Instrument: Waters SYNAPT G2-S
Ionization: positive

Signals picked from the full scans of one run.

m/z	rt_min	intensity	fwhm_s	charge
262.927	0.16	2.0e3	10	-
622.841	0.16	1.5e3	8	-
413.229	0.17	1.6e3	10	-
446.831	0.21	1.6e3	8	-
331.844	0.21	1.6e3	8	-
317.244	0.21	1.5e3	7	-
484.825	0.23	2.5e3	5	-
286.898	0.23	1.7e3	14	-
371.291	0.23	1.4e3	9	-
96.938	0.23	1.2e3	11	-
299.161	0.24	2.0e3	13	-
358.150	0.24	1.2e3	10	-
555.368	0.26	2.4e3	53	-
361.327	0.26	1.4e3	7	-
516.416	0.28	2.1e3	59	-
420.829	0.28	1.4e3	13	-
232.886	0.29	1.9e3	12	-
500.836	0.29	1.7e3	10	-
116.965	0.29	1.5e3	12	-
149.060	0.31	1.8e3	22	-
202.965	0.33	2.8e3	10	-
246.921	0.33	2.0e3	16	-
319.194	0.36	2.5e3	81	-
244.867	0.36	2.0e3	10	-
433.134	0.36	1.6e3	13	-
259.105	0.38	6.0e4	9	1
237.124	0.38	1.8e4	8	1
191.082	0.38	7.8e3	8	-
291.111	0.38	7.6e3	10	-
335.136	0.38	6.4e3	8	-
345.050	0.38	4.8e3	10	-
305.126	0.38	3.9e3	10	-
529.232	0.38	3.8e3	5	-
138.055	0.38	3.6e3	8	-
481.241	0.38	3.4e3	4	-
221.128	0.38	2.7e3	15	-
347.184	0.38	2.5e3	8	-
191.118	0.38	2.4e3	13	-
429.197	0.38	2.3e3	24	-
245.866	0.38	2.0e3	7	-
339.220	0.38	1.8e3	21	-
291.194	0.38	1.7e3	4	-
245.126	0.40	1.8e6	8	1
177.103	0.40	1.4e6	8	1
223.144	0.40	3.3e5	8	1
289.152	0.40	1.6e5	8	1
149.071	0.40	1.4e5	8	1
105.045	0.40	4.6e4	8	1
285.066	0.40	4.5e4	10	1
307.096	0.40	3.4e4	9	1
315.193	0.40	3.3e4	13	1
467.262	0.40	3.1e4	7	1
507.202	0.40	2.6e4	8	1
499.200	0.40	1.5e4	7	1
175.087	0.40	1.3e4	10	1
124.040	0.40	1.1e4	9	-
545.205	0.40	1.0e4	7	1
110.061	0.40	9.6e3	10	-
323.069	0.40	9.4e3	8	-
106.029	0.40	7.3e3	8	-
123.056	0.40	6.1e3	9	-
96.045	0.40	5.3e3	8	-
277.064	0.40	4.9e3	8	-
375.084	0.40	4.4e3	10	-
331.188	0.40	4.4e3	10	-
459.148	0.40	4.3e3	10	-
240.885	0.40	4.0e3	15	-
391.056	0.40	3.9e3	9	-
135.056	0.40	3.7e3	6	-
393.137	0.40	3.6e3	7	-
551.228	0.40	3.3e3	6	-
452.052	0.40	3.1e3	6	-
363.214	0.40	3.0e3	9	-
284.058	0.40	2.8e3	9	-
321.156	0.40	2.7e3	7	-
245.341	0.40	2.7e3	5	-
506.195	0.40	2.6e3	4	-
461.145	0.40	2.6e3	8	-
437.193	0.40	2.6e3	5	-
471.187	0.40	2.3e3	10	-
222.928	0.40	2.1e3	23	-
664.437	0.40	1.9e3	6	-
357.207	0.40	1.9e3	9	-
342.240	0.40	1.8e3	19	-
444.808	0.40	1.6e3	37	-
377.164	0.41	5.7e3	11	-
331.167	0.41	5.1e3	12	-
229.153	0.41	4.2e3	7	-
347.159	0.41	3.2e3	6	-
417.138	0.41	2.8e3	10	-
116.973	0.41	2.4e3	12	-
237.148	0.41	2.3e3	17	-
469.156	0.41	1.9e3	13	-
352.193	0.41	1.7e3	29	-
380.224	0.41	1.6e3	8	-
352.045	0.43	2.2e3	8	-
423.110	0.43	2.2e3	10	-
353.052	0.43	2.1e3	12	-
494.784	0.43	1.9e3	19	-
105.070	0.43	1.6e3	13	-
310.238	0.45	2.1e3	7	-
307.191	0.45	1.8e3	22	-
118.947	0.45	1.6e3	32	-
286.894	0.47	3.1e3	22	-
272.916	0.47	1.9e3	17	-
218.868	0.47	1.8e3	10	-
279.159	0.47	1.6e3	9	-
352.874	0.47	1.5e3	11	-
433.133	0.48	1.8e3	7	-
206.929	0.52	2.0e3	18	-
276.999	0.52	1.6e3	15	-
659.286	0.54	2.6e3	36	-
284.295	0.54	2.1e3	50	-
484.825	0.54	2.1e3	22	-
396.884	0.54	2.0e3	17	-
470.825	0.54	2.0e3	36	-
166.959	0.54	1.7e3	10	-
443.206	0.54	1.5e3	7	-
266.884	0.55	1.9e3	10	-
173.007	0.55	1.7e3	12	-
135.024	0.55	1.6e3	19	-
490.319	0.55	1.5e3	8	-
438.867	0.55	1.5e3	18	-
328.894	0.57	2.4e3	15	-
459.276	0.57	1.5e3	10	-
203.143	0.57	1.4e3	10	-
232.886	0.59	2.2e3	10	-
154.996	0.59	1.8e3	36	-
382.863	0.59	1.8e3	4	-
494.784	0.59	1.6e3	4	-
453.367	0.59	1.5e3	6	-
272.878	0.60	1.7e3	13	-
562.768	0.60	1.4e3	11	-
456.317	0.60	1.4e3	9	-
284.932	0.62	2.1e3	12	-
299.189	0.62	2.1e3	21	-
411.150	0.62	2.0e3	15	-
231.049	0.62	1.6e3	10	-
416.372	0.62	1.5e3	9	-
675.260	0.64	2.4e3	34	-
348.866	0.64	2.2e3	6	-
371.292	0.64	1.8e3	13	-
239.010	0.64	1.7e3	15	-
164.980	0.64	1.5e3	10	-
350.185	0.64	1.5e3	13	-
430.871	0.64	1.5e3	9	-
221.154	0.67	2.0e3	29	-
500.837	0.67	1.8e3	26	-
392.156	0.67	1.8e3	28	-
171.100	0.67	1.7e3	32	-
217.983	0.67	1.5e3	10	-
314.877	0.69	2.0e3	36	-
191.942	0.69	1.8e3	21	-
193.123	0.69	1.7e3	8	-
626.781	0.69	1.6e3	22	-
175.131	0.69	1.6e3	19	-
402.837	0.72	1.9e3	40	-
522.837	0.72	1.9e3	44	-
516.819	0.72	1.8e3	5	-
506.816	0.72	1.7e3	14	-
297.877	0.72	1.6e3	9	-
482.818	0.72	1.6e3	12	-
438.829	0.74	2.1e3	30	-
301.213	0.74	1.7e3	19	-
331.846	0.74	1.7e3	20	-
569.314	0.74	1.6e3	29	-
358.151	0.74	1.5e3	21	-
380.224	0.74	1.4e3	4	-
162.971	0.74	1.4e3	5	-
357.208	0.74	1.3e3	9	-
432.814	0.76	1.7e3	38	-
361.327	0.76	1.7e3	33	-
157.084	0.76	1.5e3	32	-
327.200	0.76	1.4e3	7	-
247.929	0.78	1.7e3	56	-
266.884	0.78	1.7e3	16	-
234.962	0.79	1.7e3	28	-
329.899	0.79	1.7e3	52	-
402.901	0.79	1.4e3	16	-
237.147	0.79	1.4e3	14	-
449.371	0.83	2.2e3	9	-
478.811	0.83	2.1e3	21	-
102.948	0.83	1.8e3	30	-
329.243	0.83	1.8e3	13	-
186.969	0.83	1.7e3	26	-
372.166	0.83	1.4e3	13	-
453.369	0.83	1.4e3	7	-
199.942	0.83	1.4e3	23	-
279.160	0.83	1.3e3	9	-
410.871	0.85	1.9e3	15	-
224.928	0.85	1.9e3	26	-
430.913	0.85	1.7e3	25	-
231.251	0.85	1.6e3	16	-
149.060	0.85	1.5e3	9	-
479.823	0.85	1.4e3	9	-
274.896	0.85	1.3e3	10	-
359.244	0.86	2.7e3	7	-
244.919	0.86	1.9e3	35	-
610.809	0.86	1.7e3	52	-
396.883	0.86	1.6e3	14	-
226.896	0.86	1.6e3	4	-
194.909	0.86	1.6e3	7	-
264.945	0.86	1.3e3	7	-
385.307	0.88	2.1e3	23	-
246.905	0.88	1.8e3	43	-
553.393	0.88	1.7e3	16	-
452.845	0.88	1.3e3	12	-
500.800	0.90	2.0e3	22	-
449.374	0.90	1.9e3	17	-
366.143	0.90	1.6e3	11	-
218.868	0.90	1.4e3	11	-
393.297	0.91	1.9e3	27	-
351.896	0.91	1.5e3	6	-
590.824	0.91	1.3e3	12	-
252.907	0.93	1.8e3	43	-
352.193	0.93	1.6e3	21	-
589.479	0.93	1.6e3	31	-
276.999	0.93	1.5e3	14	-
231.908	0.93	1.4e3	14	-
622.841	0.93	1.4e3	10	-
173.006	0.93	1.4e3	8	-
240.886	0.95	3.3e3	21	-
405.162	0.95	1.7e3	11	-
292.900	0.95	1.7e3	37	-
552.817	0.95	1.7e3	8	-
188.949	0.95	1.6e3	39	-
461.283	0.95	1.5e3	6	-
482.817	0.98	2.1e3	9	-
116.966	0.98	1.9e3	59	-
342.239	0.98	1.7e3	23	-
189.001	0.98	1.6e3	52	-
205.068	0.98	1.5e3	14	-
257.149	0.98	1.5e3	9	-
433.132	0.98	1.5e3	22	-
162.972	0.98	1.4e3	9	-
304.999	0.98	1.3e3	16	-
352.873	1.00	1.9e3	11	-
454.851	1.02	2.7e3	35	-
429.196	1.02	2.2e3	32	-
430.874	1.02	2.0e3	21	-
191.942	1.02	1.8e3	50	-
118.946	1.02	1.8e3	10	-
210.936	1.02	1.4e3	19	-
232.889	1.03	2.6e3	56	-
385.306	1.03	2.0e3	33	-
366.280	1.03	2.0e3	24	-
506.816	1.05	1.9e3	22	-
626.781	1.05	1.8e3	13	-
506.780	1.05	1.4e3	13	-
282.204	1.05	1.3e3	9	-
348.858	1.07	2.6e3	17	-
316.870	1.07	1.7e3	18	-
275.101	1.07	1.5e3	9	-
490.318	1.07	1.5e3	19	-
495.103	1.07	1.4e3	21	-
217.983	1.07	1.3e3	16	-
604.790	1.09	1.9e3	19	-
476.835	1.09	1.8e3	13	-
223.063	1.09	1.7e3	14	-
176.953	1.09	1.7e3	23	-
378.841	1.09	1.7e3	11	-
419.118	1.09	1.5e3	20	-
400.874	1.09	1.5e3	11	-
447.206	1.09	1.2e3	9	-
382.864	1.10	2.4e3	44	-
279.159	1.10	1.7e3	31	-
297.877	1.10	1.6e3	14	-
262.924	1.10	1.6e3	15	-
239.010	1.10	1.6e3	34	-
203.107	1.10	1.5e3	69	-
172.943	1.10	1.5e3	20	-
521.341	1.14	1.7e3	47	-
371.292	1.14	1.7e3	38	-
200.201	1.14	1.6e3	6	-
158.017	1.14	1.3e3	17	-
421.336	1.16	2.0e3	34	-
593.444	1.16	1.8e3	9	-
469.156	1.16	1.5e3	9	-
478.818	1.17	2.3e3	7	-
326.931	1.17	1.8e3	45	-
311.187	1.17	1.5e3	11	-
365.148	1.19	3.6e3	18	-
441.125	1.19	1.9e3	73	-
276.999	1.19	1.6e3	32	-
464.805	1.19	1.5e3	11	-
443.206	1.19	1.5e3	19	-
331.846	1.19	1.4e3	4	-
405.163	1.21	1.3e3	6	-
286.896	1.22	2.9e3	64	-
222.927	1.22	2.0e3	33	-
444.836	1.22	2.0e3	42	-
302.855	1.22	1.8e3	40	-
234.928	1.22	1.7e3	10	-
286.916	1.22	1.4e3	11	-
240.888	1.24	2.7e3	27	-
392.881	1.24	2.2e3	45	-
218.868	1.24	1.9e3	16	-
396.885	1.24	1.8e3	26	-
172.153	1.24	1.7e3	58	-
292.899	1.24	1.7e3	8	-
252.909	1.24	1.4e3	7	-
569.313	1.24	1.4e3	11	-
233.931	1.24	1.3e3	28	-
231.251	1.24	1.3e3	15	-
149.060	1.26	1.5e3	21	-
351.896	1.26	1.4e3	18	-
516.811	1.29	1.9e3	9	-
471.287	1.29	1.7e3	55	-
430.874	1.29	1.4e3	18	-
359.245	1.31	2.3e3	24	-
118.946	1.31	1.6e3	10	-
411.398	1.31	1.5e3	14	-
275.101	1.31	1.5e3	32	-
195.036	1.31	1.4e3	16	-
240.927	1.31	1.4e3	23	-
456.316	1.31	1.4e3	14	-
372.166	1.31	1.4e3	29	-
284.934	1.33	2.7e3	76	-
199.942	1.33	1.3e3	16	-
132.903	1.33	1.2e3	9	-
478.826	1.34	1.9e3	14	-
555.367	1.34	1.7e3	27	-
188.949	1.34	1.6e3	40	-
444.806	1.34	1.6e3	13	-
367.110	1.34	1.4e3	9	-
420.827	1.36	2.0e3	21	-
282.204	1.36	1.3e3	12	-
374.326	1.36	1.3e3	9	-
372.879	1.36	1.3e3	14	-
452.847	1.36	1.2e3	10	-
348.865	1.38	2.7e3	27	-
445.796	1.38	2.2e3	90	-
326.932	1.38	1.9e3	29	-
500.837	1.38	1.8e3	56	-
658.810	1.38	1.7e3	15	-
432.812	1.38	1.6e3	27	-
176.953	1.38	1.5e3	16	-
217.068	1.38	1.3e3	14	-
224.928	1.40	1.5e3	10	-
200.201	1.40	1.4e3	15	-
454.844	1.41	2.0e3	9	-
522.836	1.41	1.7e3	15	-
378.841	1.41	1.4e3	14	-
231.048	1.41	1.3e3	17	-
348.858	1.45	2.6e3	17	-
102.948	1.45	1.5e3	19	-
223.063	1.45	1.4e3	9	-
622.841	1.45	1.3e3	9	-
327.222	1.47	1.7e3	7	-
506.815	1.48	2.0e3	30	-
425.156	1.48	1.6e3	15	-
286.917	1.48	1.5e3	8	-
312.891	1.48	1.5e3	15	-
276.954	1.50	1.5e3	21	-
453.371	1.50	1.4e3	12	-
193.122	1.52	1.6e3	13	-
604.790	1.52	1.4e3	21	-
449.373	1.53	2.1e3	44	-
244.919	1.53	2.0e3	50	-
404.851	1.53	1.8e3	8	-
357.206	1.53	1.7e3	13	-
420.184	1.53	1.6e3	9	-
266.885	1.53	1.5e3	18	-
314.208	1.53	1.4e3	9	-
444.837	1.55	2.4e3	10	-
362.872	1.55	2.0e3	18	-
325.234	1.55	1.7e3	13	-
311.189	1.55	1.6e3	8	-
358.150	1.55	1.5e3	18	-
347.818	1.55	1.5e3	13	-
304.999	1.55	1.4e3	15	-
305.109	1.55	1.4e3	19	-
219.028	1.57	2.0e3	15	-
368.858	1.57	1.8e3	10	-
352.875	1.57	1.8e3	32	-
227.017	1.57	1.7e3	44	-
685.434	1.57	1.7e3	17	-
368.886	1.57	1.7e3	26	-
329.898	1.57	1.6e3	23	-
469.155	1.57	1.5e3	11	-
150.966	1.60	3.1e3	19	-
494.782	1.60	2.5e3	55	-
194.909	1.60	1.9e3	29	-
446.829	1.60	1.5e3	25	-
329.176	1.60	1.4e3	16	-
552.811	1.60	1.3e3	19	-
563.465	1.60	1.2e3	13	-
328.891	1.62	2.7e3	51	-
438.828	1.62	2.1e3	9	-
246.904	1.62	2.0e3	13	-
516.814	1.62	1.7e3	17	-
203.143	1.62	1.4e3	23	-
252.952	1.64	2.1e3	10	-
525.287	1.64	1.9e3	13	-
538.801	1.64	1.6e3	18	-
246.921	1.64	1.5e3	14	-
218.868	1.64	1.4e3	8	-
172.953	1.64	1.3e3	9	-
321.150	1.64	1.3e3	16	-
256.929	1.67	2.4e3	34	-
